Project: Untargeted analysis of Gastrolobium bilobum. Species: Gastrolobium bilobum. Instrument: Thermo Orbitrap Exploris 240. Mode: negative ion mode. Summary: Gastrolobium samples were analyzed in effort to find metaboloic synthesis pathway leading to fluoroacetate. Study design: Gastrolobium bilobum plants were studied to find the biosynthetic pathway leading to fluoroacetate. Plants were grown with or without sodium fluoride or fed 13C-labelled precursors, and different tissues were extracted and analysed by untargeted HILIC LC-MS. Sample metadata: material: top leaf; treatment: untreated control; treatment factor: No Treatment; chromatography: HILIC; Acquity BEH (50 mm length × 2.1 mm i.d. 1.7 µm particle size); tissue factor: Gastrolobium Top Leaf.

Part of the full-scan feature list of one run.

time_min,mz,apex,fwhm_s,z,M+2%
1.47,662.140,7.7e4,3,-,-
1.47,145.051,6.5e4,3,-,-
1.47,203.092,5.6e4,2,-,-
1.48,175.025,2.4e5,2,-,-
1.48,343.140,2.0e5,1,1,-
1.48,273.025,1.2e5,1,-,-
1.48,69.352,1.1e5,1,-,-
1.48,337.093,6.4e4,2,-,-
1.48,161.082,5.3e4,2,-,-
1.48,69.241,4.4e5,1,-,-
1.48,669.167,4.1e5,3,1,-
1.48,688.163,1.1e5,2,-,-
1.48,361.073,9.3e4,2,-,-
1.48,216.088,5.6e4,2,-,-
1.48,293.176,5.4e4,3,-,-
1.48,189.077,1.0e5,2,-,-
1.48,701.173,6.1e4,2,1,-
1.48,355.104,1.9e5,2,1,-
1.49,371.102,2.5e5,1,-,-
1.49,168.981,7.6e4,2,-,-
1.49,236.041,6.3e4,8,-,-
1.49,388.092,2.6e5,1,-,-
1.49,204.088,2.3e5,2,-,-
1.49,174.903,1.2e5,2,-,-
1.49,190.036,1.0e5,5,-,-
1.49,129.019,4.6e5,6,-,-
1.49,261.000,3.9e5,1,-,-
1.49,165.023,2.0e5,3,-,-
1.49,215.039,1.4e5,2,-,-
1.49,205.932,1.3e5,1,-,-
1.49,176.901,7.7e4,2,-,-
1.49,242.990,5.5e4,1,-,-
1.49,251.021,3.3e5,2,-,-
1.49,222.935,2.7e5,1,-,-
1.49,263.938,1.2e5,2,-,-
1.49,237.939,8.6e4,1,-,-
1.49,577.135,6.8e4,2,-,-
1.49,212.906,6.4e4,1,-,-
1.49,267.083,6.3e4,2,-,-
1.49,297.119,5.7e4,1,-,-
1.50,423.143,1.5e5,1,-,-
1.50,98.907,1.1e5,5,-,-
1.50,227.056,8.8e4,4,-,-
1.50,501.160,6.5e4,1,-,-
1.50,335.078,5.4e4,2,-,-
1.50,123.010,5.3e4,1,-,-
1.50,450.162,4.3e5,1,1,-
1.50,197.029,6.5e4,2,-,-
1.50,290.922,6.1e4,1,-,-
1.50,144.992,8.3e4,2,-,-
1.50,421.137,1.2e5,1,-,-
1.51,238.029,6.2e4,5,-,-
1.51,235.082,2.1e5,1,-,-
1.51,94.981,9.5e4,1,-,-
1.51,376.089,7.4e4,1,-,-
1.51,512.199,5.4e4,1,-,-
1.51,184.061,3.1e5,1,-,-
1.51,449.203,2.0e5,1,1,-
1.51,68.996,2.0e5,6,-,-
1.51,173.046,5.5e4,6,-,-
1.51,390.108,5.3e4,2,-,-
1.52,166.051,9.9e4,2,-,-
1.52,130.051,8.3e4,2,-,-
1.52,351.120,8.2e4,1,-,-
1.52,363.973,5.7e4,6,-,-
1.52,656.147,1.9e5,2,1,-
1.52,629.128,1.8e5,1,1,41
1.52,189.040,9.4e4,2,-,-
1.52,370.099,6.3e4,2,-,-
1.52,254.008,5.9e4,2,-,-
1.52,255.019,2.6e5,8,-,-
1.52,188.035,2.0e5,1,-,-
1.53,589.156,1.2e5,1,-,-
1.53,236.830,7.4e4,12,-,-
1.53,80.002,6.5e4,3,-,-
1.53,197.890,1.5e5,5,-,-
1.53,226.012,1.3e5,8,-,-
1.53,199.038,1.6e5,1,-,-
1.53,252.051,7.9e4,1,-,-
1.53,174.865,5.8e4,3,-,-
1.53,331.932,5.5e4,6,-,-
1.53,181.018,3.7e5,2,-,-
1.53,284.062,2.0e5,1,-,-
1.53,244.985,1.3e5,11,-,-
1.53,209.067,8.9e4,2,-,-
1.53,208.062,8.5e4,1,-,-
1.53,363.029,7.9e4,1,-,-
1.54,418.099,2.3e5,1,1,-
1.54,391.080,1.7e5,1,-,-
1.54,323.089,1.1e5,1,-,-
1.54,335.060,5.2e4,1,-,-
1.54,401.109,2.4e5,1,1,-
1.54,182.978,7.5e4,13,-,-
1.54,326.830,6.9e4,7,-,-
1.54,393.078,5.9e4,1,-,-
1.54,257.043,1.7e5,2,-,-
1.54,376.812,1.0e5,6,-,-
1.54,221.067,9.9e4,2,-,-
1.54,364.872,6.0e4,3,-,-
1.54,189.034,5.9e4,1,-,-
1.54,259.040,5.9e4,1,-,-
1.54,333.083,9.3e4,1,-,-
1.54,350.073,7.1e4,1,-,-
1.55,371.098,2.7e5,1,-,-
1.55,207.919,1.0e5,4,-,-
1.55,342.836,6.0e4,5,-,-
1.55,388.089,2.9e5,1,1,-
1.55,361.070,2.4e5,1,1,37
1.55,188.933,1.0e5,4,-,-
1.55,214.880,3.5e5,7,-,-
1.55,243.171,1.5e5,1,-,-
1.55,386.841,2.7e5,7,-,-
1.55,277.156,1.4e5,1,-,-
1.56,355.009,2.9e5,9,-,-
1.56,146.966,2.0e5,7,-,-
1.56,173.004,6.8e4,10,-,-
1.56,449.203,9.1e4,1,-,-
1.56,133.051,3.3e5,6,-,-
1.56,340.837,1.3e5,7,-,-
1.56,229.874,5.8e4,4,-,-
1.56,287.002,1.2e5,6,-,-
1.56,378.810,5.3e4,5,-,-
1.57,93.008,5.2e5,1,-,-
1.57,479.140,6.3e4,1,-,-
1.57,140.986,5.3e4,8,-,-
1.57,191.020,5.6e5,2,-,-
1.57,155.874,2.4e5,7,-,-
1.57,234.761,7.1e4,2,-,-
1.57,245.984,2.1e5,7,-,-
1.57,267.073,1.3e5,1,-,-
1.57,496.131,8.2e4,1,-,-
1.57,469.111,7.2e4,1,-,-
1.57,336.859,1.5e5,7,-,-
1.57,239.903,7.7e4,6,-,-
1.57,235.954,5.3e4,2,-,-
1.58,339.838,5.3e5,7,-,-
1.58,183.992,3.5e5,31,-,-
1.58,192.929,1.2e5,7,-,-
1.58,318.980,1.6e5,15,-,-
1.58,157.872,1.4e5,7,-,-
1.58,136.910,1.3e5,5,-,-
1.58,216.877,1.2e5,5,-,-
1.58,161.046,7.3e4,6,-,-
1.58,316.874,5.7e4,2,-,-
1.58,518.131,1.0e5,2,-,-
1.58,118.993,3.9e5,19,-,-
1.58,228.000,3.0e5,9,-,-
1.58,341.835,1.9e5,7,-,-
1.58,210.983,1.2e5,9,-,-
1.58,431.119,9.4e4,1,-,-
1.58,161.009,8.7e4,1,-,-
1.58,194.989,6.8e4,5,-,-
1.58,184.984,5.4e4,9,-,-
1.59,224.804,1.6e5,7,-,-
1.59,150.042,1.6e5,1,-,-
1.59,273.075,7.2e4,1,-,-
1.59,337.843,6.7e4,6,-,-
1.59,199.887,5.8e4,5,-,-
1.59,239.077,1.5e5,19,-,-
1.59,163.986,9.3e4,9,-,-
1.59,231.920,6.5e4,1,-,-
1.59,262.976,5.8e4,1,-,-
1.59,325.078,9.9e4,5,-,-
1.59,89.024,6.3e5,2,-,-
1.59,362.970,6.2e5,19,-,-
1.59,280.046,4.3e5,1,1,-
1.59,335.891,1.7e5,7,-,-
1.59,225.062,1.3e5,4,-,-
1.59,223.909,6.9e4,5,-,-
1.59,149.046,6.0e4,5,-,-
1.60,389.182,8.7e4,1,-,-
1.60,342.877,6.9e4,2,-,-
1.60,122.976,6.8e4,3,-,-
1.60,293.049,3.9e5,4,-,-
1.60,179.056,3.0e5,4,-,-
1.60,147.066,1.8e5,3,-,-
1.60,343.046,9.5e4,4,-,-
1.60,408.823,9.3e4,5,-,-
1.60,128.960,8.8e4,8,-,-
1.60,129.976,5.8e4,3,-,-
1.60,57.976,5.5e4,1,-,-
1.60,266.090,1.3e5,1,-,-
1.60,285.909,1.1e5,7,-,-
1.60,275.880,8.0e4,6,-,-
1.60,207.051,6.4e4,5,-,-
1.60,125.024,5.7e4,1,-,-
1.60,190.923,5.6e4,2,-,-
1.61,258.916,2.9e5,7,-,-
1.61,138.860,2.1e5,8,-,-
1.61,326.903,1.5e5,5,-,-
1.61,142.982,1.0e5,9,-,-
1.61,174.956,6.9e4,2,-,-
1.61,234.761,6.7e4,3,-,-
1.61,194.924,5.7e4,3,-,-
1.61,180.900,3.5e5,8,-,-
1.61,157.931,8.0e4,4,-,-
1.61,248.922,1.1e5,4,-,-
1.61,341.109,8.8e4,1,-,-
1.61,166.994,8.3e4,3,-,-
1.61,143.865,7.8e4,5,-,-
1.61,197.067,4.7e5,2,-,-
1.61,100.934,3.4e5,4,-,-
1.61,151.061,2.9e5,2,-,-
1.61,226.801,1.3e5,7,-,-
1.61,168.989,1.2e5,5,-,-
1.61,358.099,1.2e5,1,-,-
1.61,249.942,9.4e4,6,-,-
1.61,240.871,5.3e4,5,-,-
1.62,214.057,2.3e5,2,-,-
1.62,265.054,2.2e5,2,-,-
1.62,248.960,5.3e4,3,-,-
1.62,250.072,7.0e5,1,1,-
1.62,212.979,2.1e5,18,-,-
1.62,299.919,1.5e5,6,-,-
1.62,273.891,1.4e5,4,-,-
1.62,230.766,5.4e4,2,-,-
1.62,89.024,6.9e5,8,-,-
1.62,330.047,5.2e5,2,-,-
1.62,496.131,2.8e5,1,1,-
1.62,479.140,2.2e5,1,-,-
1.62,68.996,1.7e5,1,-,-
1.62,269.055,1.5e5,1,-,-
1.62,609.146,9.2e4,2,-,-
1.62,175.942,6.3e4,5,-,-
1.62,178.815,5.4e4,4,-,-
1.62,469.112,3.1e5,1,1,28
1.62,172.830,3.0e5,5,-,-
1.62,483.128,1.7e5,1,-,-
1.62,217.036,1.4e5,1,-,-
1.62,510.147,1.1e5,1,-,-
1.62,143.952,8.6e4,3,-,-
1.62,189.940,6.3e4,4,-,-
1.62,274.890,5.7e4,6,-,-
1.62,202.929,5.5e4,6,-,-
1.63,233.930,3.6e5,7,-,-
1.63,493.156,2.5e5,1,-,-
1.63,185.947,1.1e5,6,-,-
1.63,170.833,4.9e5,6,-,-
1.63,185.022,2.1e5,5,-,-
1.63,208.935,1.5e5,1,-,-
1.63,300.094,1.2e5,1,-,-
1.63,146.923,7.3e4,7,-,-
1.63,210.931,6.3e4,2,-,-
1.63,316.874,5.5e4,2,-,-
1.63,168.836,3.4e5,6,-,-
1.63,233.936,2.6e5,6,-,-
1.63,188.942,1.5e5,7,-,-
1.63,174.829,1.3e5,4,-,-
1.63,275.072,1.1e5,1,-,-
1.63,191.056,6.9e4,6,-,-
1.63,394.891,5.6e4,1,-,-
1.63,168.981,5.4e4,1,-,-
1.63,273.075,3.5e5,1,-,-
1.63,283.103,2.7e5,1,-,-
1.63,194.906,2.1e5,5,-,-
1.63,192.841,9.1e4,1,-,-
1.63,210.969,7.0e4,4,-,-
1.63,262.976,5.6e4,1,-,-
1.63,170.871,6.4e5,1,-,-
1.63,191.855,5.1e5,1,-,-
1.63,172.868,4.2e5,1,-,-
1.63,185.866,2.8e5,1,-,-
1.63,171.831,2.7e5,1,-,-
1.63,141.868,1.9e5,1,-,-
1.63,127.026,1.6e5,1,-,-
1.63,357.880,1.6e5,1,-,-
1.63,359.877,1.3e5,1,-,-
1.63,215.877,1.2e5,1,-,-
1.63,227.054,1.0e5,3,-,-
1.63,177.903,9.8e4,4,-,-
1.63,128.878,8.2e4,3,-,-
1.64,169.834,5.4e5,1,-,-
1.64,315.834,5.2e5,1,-,-
1.64,167.837,4.3e5,1,-,-
1.64,317.830,3.6e5,1,-,-
1.64,162.830,1.8e5,1,-,-
1.64,126.881,1.4e5,1,-,-
1.64,238.858,1.4e5,1,-,-
1.64,162.848,1.3e5,1,-,-
1.64,102.957,1.2e5,1,-,-
1.64,325.862,1.2e5,2,-,-
1.64,143.865,1.2e5,1,-,-
1.64,98.972,1.1e5,1,-,-
1.64,267.848,5.9e5,1,-,-
1.64,215.140,4.2e5,1,-,-
1.64,296.981,1.9e5,7,-,-
1.64,303.860,1.3e5,1,-,-
1.64,222.851,1.0e5,1,-,-
1.64,123.902,9.3e4,9,-,-
1.64,91.007,3.7e5,1,-,-
1.64,351.861,1.6e5,1,-,-
1.64,295.874,1.6e5,1,-,-
1.64,220.962,1.2e5,1,-,-
1.64,269.845,1.1e5,1,-,-
1.64,215.869,6.7e5,1,-,-
1.64,218.965,3.7e5,3,-,-
1.65,413.650,6.5e5,1,-,-
1.65,203.844,5.9e5,1,-,-
1.65,161.850,5.6e5,1,-,-
1.65,93.008,5.5e5,6,-,-
1.65,163.847,5.2e5,1,-,-
1.65,221.903,4.4e5,2,-,-
1.65,217.866,4.0e5,1,-,-
1.65,415.647,3.5e5,1,-,-
1.65,116.929,2.9e5,6,-,-
1.65,120.032,2.4e5,1,-,-
1.65,127.870,2.1e5,1,-,-
1.65,125.873,3.6e5,1,-,-
1.65,211.831,3.2e5,1,-,-
1.65,183.835,3.1e5,1,-,-
1.65,92.928,5.3e5,2,-,-
1.65,94.925,3.7e5,1,-,-
1.65,177.845,1.5e5,1,-,-
1.66,227.060,4.7e5,2,-,-
1.66,140.976,3.5e5,1,-,-
1.66,220.854,4.7e5,2,-,-
1.66,70.946,2.7e5,1,-,-
1.66,136.892,1.9e5,1,-,-
1.66,223.840,3.9e5,2,-,-
1.66,142.973,2.6e5,1,-,-
1.66,178.834,1.9e5,1,-,-
1.66,287.811,4.9e5,1,-,-
1.66,254.826,3.5e5,1,-,-
1.66,184.877,3.3e5,1,-,-
1.66,196.877,2.7e5,1,-,-
1.66,265.886,2.4e5,1,-,-
1.67,222.851,3.8e5,2,-,-
1.67,144.923,3.3e5,7,-,-
1.67,215.877,3.1e5,1,-,-
1.67,72.943,2.8e5,1,-,-
1.67,154.869,6.8e5,1,-,-
1.67,227.054,5.7e5,1,-,-
1.67,156.866,5.5e5,1,-,-
1.67,93.021,2.4e5,3,-,-
1.67,63.956,2.1e5,1,-,-
1.67,173.843,6.0e5,1,-,-
1.67,170.848,3.9e5,1,-,-
1.68,163.897,3.6e5,2,-,-
1.68,167.837,3.4e5,1,-,-
1.68,118.931,4.3e5,1,-,-
1.69,287.044,1.5e5,1,-,-
1.69,716.689,9.5e4,1,-,-
1.69,760.668,5.6e4,1,-,-
1.69,467.167,5.5e4,1,-,-
1.70,464.805,6.7e5,2,1,37
1.70,548.766,3.5e5,2,-,-
1.70,550.765,1.7e5,2,-,-
1.70,632.728,1.6e5,2,-,-
1.70,801.649,9.8e4,1,-,-
1.70,843.630,7.0e4,1,1,59
1.70,759.669,6.5e4,1,-,-
1.70,266.950,6.0e4,2,-,-
1.70,634.726,7.2e4,2,-,-
1.70,758.669,7.1e4,1,-,-
1.70,885.612,6.8e4,1,1,-
1.70,800.650,6.1e4,1,-,-
1.70,842.630,5.2e4,1,-,-
1.71,479.141,2.7e5,1,1,-
1.71,93.008,4.7e5,2,-,-
1.71,100.905,6.5e4,1,-,-
1.72,98.907,1.6e5,1,-,-
1.72,223.798,1.1e5,1,-,-
1.72,225.796,9.6e4,1,-,-
1.72,221.801,8.6e4,1,-,-
1.72,429.177,8.6e4,1,-,-
1.72,238.966,7.6e4,1,-,-
1.72,372.812,7.5e4,1,-,-
1.72,288.851,6.0e4,2,-,-
1.72,227.054,5.4e4,1,-,-
1.72,286.854,1.4e5,1,-,-
1.72,370.815,1.1e5,1,-,-
1.72,242.078,1.1e5,1,-,-
1.72,442.813,8.3e4,1,-,-
1.72,454.776,7.3e4,1,-,-
1.72,532.793,6.0e4,1,-,-
1.72,240.963,5.6e4,1,-,-
1.72,288.084,1.5e5,1,-,-
1.72,448.831,9.7e4,2,-,-
1.72,364.870,1.6e5,4,-,-
1.72,462.165,1.3e5,1,1,-
1.72,196.947,1.3e5,5,-,-
1.73,157.872,1.7e5,11,-,-
1.73,195.051,1.4e5,1,-,-
1.73,354.841,7.0e4,3,-,-
1.73,280.908,2.4e5,4,-,-
1.73,358.851,1.3e5,4,-,-
1.73,68.996,1.3e5,1,-,-
1.73,165.023,6.5e4,8,-,-
1.73,203.022,1.1e5,1,-,-
1.74,204.030,4.5e5,1,1,-
1.74,68.996,1.6e5,1,-,-
1.74,270.880,8.6e4,3,-,-
1.74,80.002,5.4e4,3,-,-
1.74,144.923,2.5e5,7,-,-
1.74,553.156,1.5e5,1,1,-
1.74,185.022,8.1e4,3,-,-
1.74,332.849,6.6e4,3,-,-
1.74,348.822,5.5e4,3,-,-
1.74,216.088,4.5e5,1,1,-
1.74,279.083,2.0e5,1,-,-
